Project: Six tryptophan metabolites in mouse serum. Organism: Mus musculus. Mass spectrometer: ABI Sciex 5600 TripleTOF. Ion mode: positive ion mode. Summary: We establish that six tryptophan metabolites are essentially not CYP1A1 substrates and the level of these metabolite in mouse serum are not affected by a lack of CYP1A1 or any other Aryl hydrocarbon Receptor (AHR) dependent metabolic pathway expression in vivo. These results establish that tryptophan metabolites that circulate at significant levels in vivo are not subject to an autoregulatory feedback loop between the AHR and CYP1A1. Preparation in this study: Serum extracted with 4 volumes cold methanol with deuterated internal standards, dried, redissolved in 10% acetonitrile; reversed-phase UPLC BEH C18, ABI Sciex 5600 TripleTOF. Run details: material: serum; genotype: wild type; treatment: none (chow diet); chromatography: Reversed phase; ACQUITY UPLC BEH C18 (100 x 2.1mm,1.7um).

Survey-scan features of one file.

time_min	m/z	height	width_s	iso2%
17.31	742.5676	1.8e3	88	-
17.35	795.6068	2.0e3	26	-
17.35	723.5381	2.0e3	26	-
17.35	237.2206	1.5e3	18	-
17.40	731.6020	3.8e3	104	-
17.44	701.5555	1.9e4	31	-
17.44	342.2771	5.8e3	34	-
17.44	580.4305	4.8e3	18	-
17.44	813.5359	1.6e3	18	-
17.44	694.4611	1.5e3	10	-
17.57	809.5825	3.2e4	189	-
17.61	785.5845	8.4e4	98	-
17.61	269.2254	1.9e3	13	-
17.70	305.2466	2.9e4	10	-
17.70	756.5495	1.2e4	109	-
17.70	795.5926	2.6e3	16	-
17.70	287.2361	2.5e3	10	-
17.70	361.1664	2.4e3	10	-
17.79	398.3394	4.0e3	197	-
17.87	740.5180	1.8e3	124	-
18.04	768.5844	6.0e3	135	19
18.04	606.4459	2.4e3	18	-
18.04	637.3028	1.8e3	10	-
18.04	812.5357	1.5e3	111	-
18.09	808.5784	6.2e4	192	-
18.09	833.5840	1.6e4	109	-
18.09	810.5918	1.3e4	194	-
18.09	854.5634	6.2e3	44	31
18.09	744.5829	4.9e3	49	-
18.09	767.5644	3.0e3	109	-
18.09	778.5343	2.9e3	28	-
18.09	835.6618	2.3e3	26	-
18.09	816.5737	2.0e3	28	-
18.13	281.2469	2.9e4	10	-
18.13	828.5471	2.7e4	73	-
18.13	263.2363	1.7e4	10	-
18.13	772.5812	1.6e4	145	20
18.13	337.1664	7.5e3	13	43
18.13	796.5806	6.6e3	145	-
18.13	818.5789	6.0e3	101	56
18.13	814.6304	4.7e3	88	-
18.13	245.2257	2.1e3	10	-
18.13	746.5798	1.6e3	21	-
18.17	794.5964	5.7e3	101	-
18.17	792.5837	5.6e3	166	-
18.17	817.5749	1.6e3	16	-
18.22	331.2636	5.8e3	16	-
18.22	745.5901	2.4e3	52	-
18.26	357.2994	1.7e3	23	-
18.26	743.5578	1.5e3	10	-
18.35	810.5264	1.8e3	57	-
18.35	501.3746	1.5e3	23	-
18.39	819.5770	1.8e3	36	-
18.39	457.3479	1.6e3	31	-
18.43	816.5338	1.5e3	13	-
18.48	759.5702	3.9e5	49	-
18.48	770.5741	2.7e3	21	-
18.56	552.4001	1.6e4	13	-
18.56	822.5581	1.8e3	10	-
18.56	407.7472	1.6e3	57	-
18.61	478.3270	4.6e3	60	-
18.65	786.5869	1.2e4	194	-
18.65	821.5851	2.2e3	83	-
18.65	815.8068	1.7e3	73	-
18.69	841.3330	1.6e3	52	-
18.74	793.5865	3.3e3	73	-
18.74	791.5707	2.3e3	34	-
18.74	431.7467	2.1e3	54	-
18.74	811.0286	1.9e3	52	-
18.74	770.5662	1.8e3	26	-
18.74	664.4498	1.7e3	21	-
18.78	807.5693	3.2e5	44	-
18.78	764.5502	2.1e3	21	-
18.78	744.5486	1.7e3	57	-
18.78	815.6413	1.6e3	31	-
18.82	812.6060	1.6e3	31	-
18.82	798.5888	1.6e3	34	-
18.82	787.0325	1.5e3	18	-
18.86	832.5806	3.0e4	114	-
18.86	357.2987	8.7e3	13	-
18.86	379.2810	3.6e3	8	-
18.86	339.2883	3.3e3	10	-
18.86	848.5527	1.6e3	21	-
18.86	265.2521	1.5e3	10	-
18.91	806.5663	3.3e5	73	-
18.91	840.2775	3.3e3	41	-
18.91	787.5910	3.0e3	220	-
18.91	890.7591	2.9e3	52	-
18.91	730.5342	2.6e3	28	-
18.91	891.8130	2.2e3	10	-
18.91	770.5743	2.1e3	16	-
18.91	805.0472	1.8e3	47	-
18.91	867.6432	1.7e3	26	-
18.91	663.4491	1.6e3	52	-
18.91	762.5802	1.6e3	73	-
18.95	766.5553	5.9e3	88	-
18.95	814.7983	3.4e3	16	-
18.95	578.4159	2.7e3	13	-
18.95	790.6772	2.0e3	23	-
18.95	860.4825	1.8e3	23	-
18.95	835.5251	1.7e3	23	-
18.99	758.5664	3.9e5	62	-
18.99	422.7604	2.9e3	57	-
18.99	756.1522	2.1e3	52	-
18.99	801.5664	1.6e3	26	-
18.99	802.5890	1.6e3	10	-
19.04	834.5883	5.7e3	129	-
19.04	812.5975	2.0e3	16	-
19.08	760.5729	1.0e5	23	-
19.08	768.5490	2.4e3	31	-
19.08	801.5386	2.1e3	34	-
19.08	731.5363	1.9e3	16	-
19.08	811.5284	1.5e3	65	-
19.12	398.7612	3.4e3	34	-
19.12	804.0035	1.6e3	41	-
19.17	766.5416	2.1e3	8	-
19.17	732.5537	1.9e3	8	-
19.17	733.5524	1.5e3	21	-
